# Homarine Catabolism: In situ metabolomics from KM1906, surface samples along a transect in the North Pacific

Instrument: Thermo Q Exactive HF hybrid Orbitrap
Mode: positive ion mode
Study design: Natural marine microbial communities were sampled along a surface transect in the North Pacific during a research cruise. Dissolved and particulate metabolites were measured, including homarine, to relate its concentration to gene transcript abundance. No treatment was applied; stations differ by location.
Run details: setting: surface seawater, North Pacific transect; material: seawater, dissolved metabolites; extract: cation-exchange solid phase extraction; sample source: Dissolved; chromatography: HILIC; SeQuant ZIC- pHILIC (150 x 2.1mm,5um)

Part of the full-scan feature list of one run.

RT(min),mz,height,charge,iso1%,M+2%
0.07,231.116,1.5e7,1,10,4
0.07,61.040,1.8e6,-,-,-
0.07,60.045,1.8e6,-,-,-
0.07,228.069,7.8e5,-,-,-
0.07,89.035,6.8e5,-,-,-
0.07,74.061,6.8e5,-,-,-
0.07,91.041,1.2e5,-,-,-
0.08,113.108,2.9e8,-,-,-
0.08,111.092,1.0e8,1,6,-
0.08,96.081,6.4e7,-,-,-
0.08,157.134,5.8e7,-,-,-
0.08,139.123,5.8e7,-,-,-
0.08,88.076,4.3e7,1,4,-
0.08,132.102,3.2e7,-,-,-
0.08,114.092,2.2e7,-,-,-
0.08,116.107,2.0e7,-,-,-
0.08,112.076,1.9e7,-,-,-
0.08,98.097,1.1e7,-,-,-
0.08,70.066,9.5e6,-,-,-
0.08,130.086,8.6e6,-,-,-
0.08,100.112,7.0e6,-,-,-
0.08,85.077,3.0e6,-,-,-
0.08,87.092,2.4e6,-,-,-
0.08,86.061,2.4e6,-,-,-
0.08,131.118,2.0e6,-,-,-
0.08,94.066,1.7e6,-,-,-
0.08,144.138,1.7e6,-,-,-
0.08,154.134,1.6e6,-,-,-
0.08,160.133,1.2e6,-,-,-
0.08,90.092,1.1e6,-,-,-
0.08,142.123,1.0e6,-,-,-
0.08,80.050,9.4e5,-,-,-
0.08,137.107,7.8e5,-,-,-
0.08,118.086,7.8e5,-,-,-
0.08,115.114,7.3e5,-,-,-
0.08,86.097,6.3e5,-,-,-
0.08,227.449,3.5e5,-,-,-
0.08,125.108,3.3e5,-,-,-
0.08,143.118,2.5e5,-,-,-
0.08,109.076,2.4e5,-,-,-
0.08,198.124,2.3e5,-,-,-
0.08,118.123,2.2e5,-,-,-
0.08,186.149,1.8e5,-,-,-
0.08,99.056,1.2e5,-,-,-
0.10,74.097,8.4e7,1,5,-
0.10,72.081,2.7e7,1,4,-
0.10,102.128,1.6e6,-,-,-
0.10,234.918,4.9e5,-,-,-
0.10,99.092,3.6e5,-,-,-
0.10,274.910,3.1e5,-,-,-
0.10,168.946,2.6e5,-,-,-
0.10,73.078,1.7e5,-,-,-
0.10,68.050,1.6e5,-,-,-
0.10,391.284,1.4e5,-,-,-
0.10,123.041,1.2e5,-,-,-
0.10,526.885,1.2e5,-,-,-
0.10,296.918,1.2e5,-,-,-
0.10,128.144,1.1e5,-,-,-
0.12,128.954,3.1e6,-,-,-
0.12,89.108,6.6e5,-,-,-
0.12,144.927,2.6e5,-,-,-
0.12,64.016,2.5e5,-,-,-
0.12,340.882,1.4e5,-,-,-
0.12,318.900,1.0e5,-,-,-
0.15,383.400,3.3e5,1,20,-
0.15,107.967,1.0e5,-,-,-
0.16,339.264,3.9e5,1,23,-
0.16,369.135,1.9e5,-,-,-
0.16,112.062,1.1e5,-,-,-
0.16,363.088,1.0e5,-,-,-
0.18,324.077,4.4e5,-,-,-
0.18,194.085,3.1e5,1,14,-
0.18,108.081,1.3e5,-,-,-
0.19,520.355,2.0e5,1,38,-
0.21,284.197,4.4e5,-,-,-
0.29,296.046,4.3e6,-,-,-
0.29,341.104,9.2e5,-,-,-
0.39,141.139,2.1e5,-,-,-
0.39,85.077,1.8e5,-,-,-
0.44,297.050,1.9e5,-,-,-
0.46,85.077,1.5e5,-,-,-
0.47,286.117,1.1e5,-,-,-
0.50,269.035,3.7e5,-,-,-
0.67,125.071,2.0e5,-,-,-
0.75,86.061,1.4e5,-,-,-
0.81,125.071,2.1e5,-,-,-
0.88,112.076,1.8e5,-,-,-
0.95,75.100,2.5e5,-,-,-
1.03,114.111,2.4e5,-,-,-
1.16,75.100,2.7e5,-,-,-
1.21,114.111,2.1e5,-,-,-
1.44,89.108,2.9e5,1,6,-
1.50,415.211,3.6e5,1,24,-
1.52,460.269,6.2e5,1,32,6
1.52,432.238,6.1e5,1,30,5
1.56,223.096,1.2e5,-,-,-
1.56,264.144,1.1e5,-,-,-
1.56,177.055,1.0e5,-,-,-
1.58,236.113,6.0e5,1,9,-
1.58,81.045,9.7e4,-,-,-
1.59,191.128,2.1e5,1,11,21
1.59,159.065,2.1e5,-,-,-
1.59,205.144,1.9e5,1,12,-
1.59,87.045,1.6e5,-,-,-
1.59,222.170,1.5e5,-,-,-
1.61,131.118,3.3e5,-,-,-
1.61,367.094,2.9e5,1,8,-
1.61,309.041,1.3e5,-,-,-
1.63,259.148,2.2e6,1,13,4
1.63,163.075,1.3e6,1,10,-
1.63,239.128,9.9e5,1,14,-
1.63,284.186,4.7e5,1,18,-
1.63,234.077,2.8e5,-,-,-
1.63,101.060,2.5e5,-,-,-
1.63,130.159,2.1e5,-,-,-
1.63,235.154,1.3e5,-,-,-
1.63,230.175,1.0e5,-,-,-
1.63,252.181,1.0e5,-,-,-
1.64,158.154,3.8e5,1,8,-
1.64,181.122,1.7e5,-,-,-
1.66,191.164,2.0e5,-,-,-
1.66,183.078,1.4e5,-,-,-
1.66,95.050,1.3e5,-,-,-
1.67,228.069,4.4e5,1,11,5
1.67,272.970,1.6e5,-,-,-
1.67,245.096,1.5e5,-,-,-
1.67,202.144,1.4e5,-,-,-
1.67,188.128,1.3e5,-,-,-
1.67,192.138,1.2e5,-,-,-
1.67,238.165,9.7e4,-,-,-
1.67,185.117,9.6e4,-,-,-
1.69,199.181,1.3e6,1,12,-
1.69,217.107,7.1e5,1,11,-
1.69,207.159,4.5e5,1,12,15
1.69,273.127,2.9e5,1,17,-
1.69,224.186,2.6e5,1,11,-
1.69,173.081,1.6e5,-,-,-
1.69,300.217,1.3e5,-,-,-
1.69,171.102,1.0e5,-,-,-
1.69,252.217,9.7e4,-,-,-
1.70,234.134,3.2e5,-,-,-
1.70,153.091,1.5e5,-,-,-
1.70,262.165,1.4e5,-,-,-
1.72,163.133,1.7e7,1,9,1
1.72,180.159,5.6e6,1,9,1
1.72,107.071,1.5e6,1,4,5
1.72,211.096,9.6e5,1,10,-
1.72,251.185,6.3e5,1,13,4
1.72,208.191,6.1e5,1,13,-
1.72,89.060,5.6e5,-,-,-
1.72,105.034,5.2e5,1,7,-
1.72,142.123,3.1e5,-,-,-
1.72,228.123,2.2e5,-,-,-
1.72,144.138,1.7e5,-,-,-
1.72,101.097,1.2e5,-,-,-
1.73,83.061,3.8e6,-,-,-
1.73,149.060,2.1e6,1,9,-
1.73,256.154,3.8e5,1,14,-
1.73,130.086,3.6e5,-,-,-
1.73,169.086,1.6e5,-,-,-
1.75,169.122,1.4e5,-,-,-
1.75,208.154,1.2e5,-,-,-
1.75,362.170,1.1e5,1,39,-
1.75,170.027,9.6e4,-,-,-
1.76,275.142,4.4e5,1,16,-
1.76,87.092,3.8e5,-,-,-
1.76,230.085,2.6e5,-,-,-
1.76,128.954,2.6e5,-,-,-
1.76,114.111,2.1e5,-,-,-
1.76,213.160,1.4e5,-,-,-
1.76,204.102,1.2e5,-,-,-
1.76,210.058,1.1e5,-,-,-
1.76,241.227,9.8e4,-,-,-
1.78,196.170,6.9e6,1,12,-
1.78,171.149,6.7e6,1,9,-
1.78,198.185,2.3e6,1,12,-
1.78,149.117,5.5e5,1,8,15
1.78,180.102,4.0e5,1,13,-
1.78,73.065,3.7e5,-,-,-
1.78,168.138,1.5e5,-,-,-
1.78,166.144,1.4e5,-,-,-
1.78,155.107,1.4e5,-,-,-
1.78,212.074,1.3e5,-,-,-
1.78,246.170,1.3e5,-,-,-
1.78,94.066,1.3e5,-,-,-
1.78,123.117,1.1e5,-,-,-
1.80,109.102,1.3e5,-,-,-
1.80,107.086,1.1e5,-,-,-
1.81,116.107,3.5e5,-,-,-
1.81,183.102,2.1e5,-,-,-
1.81,84.064,1.9e5,-,-,-
1.81,146.118,1.0e5,-,-,-
1.83,194.154,7.5e5,1,12,-
1.83,225.196,2.8e5,1,13,-
1.83,179.064,1.8e5,-,-,-
1.83,156.138,1.5e5,-,-,-
1.83,196.118,1.1e5,-,-,-
1.84,184.170,2.8e7,1,12,1
1.84,193.144,7.5e5,1,8,-
1.84,238.201,1.9e5,-,-,-
1.84,229.227,1.8e5,1,23,-
1.84,117.091,1.0e5,-,-,-
1.84,141.091,1.0e5,-,-,-
1.86,142.123,4.8e5,1,8,-
1.86,210.170,4.2e5,-,-,-
1.86,388.254,2.0e5,1,14,-
1.86,91.055,1.2e5,-,-,-
1.86,136.076,1.2e5,-,-,-
1.86,367.332,1.2e5,-,-,-
1.87,135.102,9.8e5,1,6,4
1.87,184.133,2.0e5,1,14,-
1.87,152.128,1.8e5,-,-,-
1.87,134.090,1.3e5,-,-,-
1.89,172.076,3.6e5,-,-,-
1.89,165.113,2.1e5,-,-,-
1.89,128.107,1.8e5,-,-,-
1.89,346.175,1.3e5,-,-,-
1.89,182.139,1.2e5,-,-,-
1.90,344.228,2.4e5,1,19,11
1.92,347.243,1.6e5,-,-,-
1.92,158.060,1.4e5,-,-,-
1.92,198.149,1.1e5,-,-,-
1.93,195.092,3.9e5,1,16,-
1.93,125.036,1.4e5,-,-,-
1.93,162.091,1.3e5,-,-,-
1.93,345.169,1.3e5,-,-,-
1.93,222.091,1.2e5,-,-,-
1.95,166.086,2.0e6,1,9,-
1.95,182.060,1.2e5,-,-,-
1.95,115.076,1.0e5,-,-,-
1.97,128.954,2.8e5,-,-,-
1.97,300.202,2.6e5,1,11,-
1.97,126.092,1.3e5,-,-,-
1.97,125.060,1.0e5,-,-,-
1.97,179.128,1.0e5,-,-,-
1.98,143.107,1.7e5,-,-,-
1.98,185.117,1.7e5,-,-,-
1.98,130.065,1.0e5,-,-,-
2.00,167.107,2.9e5,1,11,-
2.00,151.091,2.3e5,1,11,-
2.01,148.076,1.3e5,-,-,-
2.03,248.186,2.1e5,-,-,-
2.03,157.076,1.7e5,-,-,-
2.04,211.087,4.3e5,1,15,-
2.04,239.149,3.6e5,1,10,-
2.04,256.175,1.9e5,-,-,-
2.04,196.076,1.1e5,1,14,-
2.06,100.076,3.0e6,1,6,-
2.06,190.050,1.7e6,1,11,-
2.06,172.039,3.0e5,1,14,-
2.06,138.091,2.8e5,1,11,-
2.07,183.055,1.0e5,-,-,-
2.09,152.128,7.6e5,1,6,-
2.10,250.086,7.9e5,1,21,-
2.10,135.102,5.4e5,-,-,-
2.10,117.091,1.9e5,-,-,-
2.12,132.102,4.5e5,-,-,-
2.12,112.076,2.4e5,-,-,-
2.12,172.133,1.8e5,-,-,-
2.12,286.012,1.2e5,-,-,-
2.12,244.985,1.1e5,-,-,-
2.13,114.092,1.7e7,1,7,-
2.13,195.123,1.3e6,1,8,-
2.13,160.076,4.5e5,1,12,-
2.13,103.087,3.4e5,-,-,-
2.13,302.196,3.3e5,1,19,-
2.13,212.149,2.7e5,-,-,-
2.13,155.118,1.9e5,-,-,-
2.13,536.210,1.8e5,-,-,-
2.13,268.061,1.4e5,-,-,-
2.13,158.071,1.2e5,-,-,-
2.13,131.060,1.1e5,-,-,-
2.13,291.137,1.0e5,-,-,-
2.15,124.076,3.2e5,-,-,-
2.15,181.076,3.0e5,1,17,-
2.15,134.060,1.6e5,-,-,-
2.15,219.057,1.4e5,-,-,-
2.17,212.165,1.2e5,-,-,-
2.18,135.097,1.3e6,1,18,-
2.18,186.055,1.3e5,-,-,-
2.18,136.100,1.2e5,-,-,-
2.18,182.154,1.1e5,-,-,-
2.18,134.090,9.9e4,-,-,-
2.20,112.062,2.2e5,-,-,-
2.20,95.061,1.4e5,-,-,-
2.20,200.165,1.0e5,-,-,-
2.21,131.060,5.0e5,-,-,-
2.23,146.060,4.7e6,1,10,-
2.23,202.180,4.3e5,1,12,-
2.23,154.050,2.9e5,-,-,-
2.23,138.055,2.6e5,-,-,-
2.23,269.958,1.6e5,-,-,-
2.23,206.045,1.5e5,-,-,-
2.23,267.960,1.5e5,-,-,-
2.24,224.071,3.5e6,1,15,2
2.24,227.175,2.7e6,1,14,-
2.24,239.081,1.8e6,1,15,-
2.24,223.971,1.5e6,1,9,93
2.24,198.055,1.1e6,1,14,-
2.24,172.076,1.0e6,1,13,-
2.24,266.081,5.0e5,1,15,-
2.24,251.082,4.6e5,1,18,-
2.24,171.055,3.5e5,-,-,-
2.24,158.118,3.4e5,-,-,-
2.24,98.060,2.7e5,-,-,-
2.24,168.102,2.3e5,-,-,-
2.24,169.102,2.2e5,-,-,-
2.24,99.045,1.6e5,-,-,-
2.24,216.102,1.6e5,-,-,-
2.24,155.107,1.6e5,-,-,-
2.24,188.128,1.5e5,-,-,-
2.24,237.066,1.3e5,-,-,-
2.24,177.055,1.1e5,-,-,-
2.24,187.087,1.0e5,-,-,-
2.24,184.181,1.0e5,-,-,-
2.24,170.060,9.9e4,-,-,-
2.24,166.098,9.8e4,-,-,-
2.26,174.055,5.1e7,1,11,-
2.26,200.071,2.5e6,1,13,3
2.26,151.097,2.1e6,-,-,-
2.26,214.050,2.0e6,1,13,-
2.26,168.123,1.5e6,1,5,10
2.26,239.139,1.2e6,1,14,-
2.26,110.060,1.1e6,1,8,-
2.26,226.050,1.0e6,1,13,-
2.26,202.086,9.7e5,1,13,-
2.26,284.197,8.2e5,1,21,-
2.26,190.050,7.7e5,-,-,-
2.26,223.087,6.0e5,1,19,-
2.26,173.071,5.3e5,-,-,-
2.26,225.066,5.2e5,1,13,-
2.26,216.066,4.8e5,-,-,-
2.26,213.066,4.1e5,-,-,-
2.26,88.040,3.8e5,-,-,-
2.26,161.071,3.7e5,-,-,-
2.26,198.149,3.4e5,-,-,-
2.26,150.076,2.6e5,-,-,-
2.26,241.060,2.3e5,-,-,-
2.26,216.159,2.1e5,-,-,-
2.26,156.102,2.0e5,-,-,-
2.26,215.045,2.0e5,-,-,-
2.26,196.154,2.0e5,-,-,-
2.26,261.217,2.0e5,-,-,-
2.26,202.050,1.8e5,-,-,-
2.26,242.045,1.7e5,-,-,-
2.26,172.039,1.7e5,-,-,-
2.26,89.060,1.6e5,-,-,-
2.26,199.050,1.5e5,-,-,-
2.26,152.071,1.5e5,-,-,-
2.26,180.102,1.5e5,-,-,-
2.26,130.065,1.4e5,-,-,-
2.26,215.081,1.3e5,-,-,-
2.26,204.066,1.3e5,-,-,-
2.26,261.121,1.3e5,-,-,-
2.26,137.071,1.3e5,-,-,-
2.26,95.086,1.2e5,-,-,-
2.26,128.050,1.1e5,-,-,-
2.26,169.076,1.1e5,-,-,-
2.26,255.076,1.1e5,-,-,-
2.26,123.055,1.1e5,-,-,-
2.26,232.154,1.0e5,-,-,-
2.26,178.050,9.9e4,-,-,-
2.26,212.083,9.7e4,-,-,-
2.27,247.167,5.0e6,1,12,-
2.27,188.071,3.0e6,1,12,2
2.27,124.087,2.4e6,1,7,-
2.27,197.071,1.1e6,1,15,-
2.27,201.066,5.7e5,1,12,-
2.27,144.102,2.7e5,-,-,-
2.27,186.112,2.3e5,-,-,-
2.27,194.045,1.9e5,-,-,-
2.27,82.066,1.3e5,-,-,-
2.27,248.163,9.7e4,-,-,-
2.29,119.061,1.1e6,1,9,-
2.29,118.086,6.4e5,-,-,-
2.29,86.061,2.0e5,-,-,-
2.29,141.113,9.7e4,-,-,-
2.29,217.107,9.6e4,-,-,-
2.30,62.061,3.6e5,-,-,-
2.30,189.066,2.6e5,1,20,-
2.30,98.072,1.5e5,-,-,-
2.32,89.108,3.0e5,-,-,-
2.32,225.207,1.3e5,-,-,-
2.33,87.092,3.6e5,-,-,-
2.36,125.071,4.4e5,-,-,-
2.36,70.066,4.2e5,-,-,-
2.36,128.954,4.1e5,-,-,-
2.36,86.061,2.0e5,-,-,-
2.38,140.034,2.3e6,1,7,-
2.38,122.024,4.3e5,1,6,-
2.38,163.050,1.4e5,-,-,-
2.38,111.056,1.1e5,-,-,-
2.39,170.071,2.0e5,1,17,-
2.39,62.982,1.2e5,-,-,-
2.39,89.071,1.1e5,-,-,-
2.47,89.071,1.8e5,-,-,-
2.50,187.050,2.9e5,1,12,-
2.53,144.982,3.6e6,1,4,44
2.53,147.055,2.4e6,1,9,-
2.53,233.915,5.6e5,1,9,85
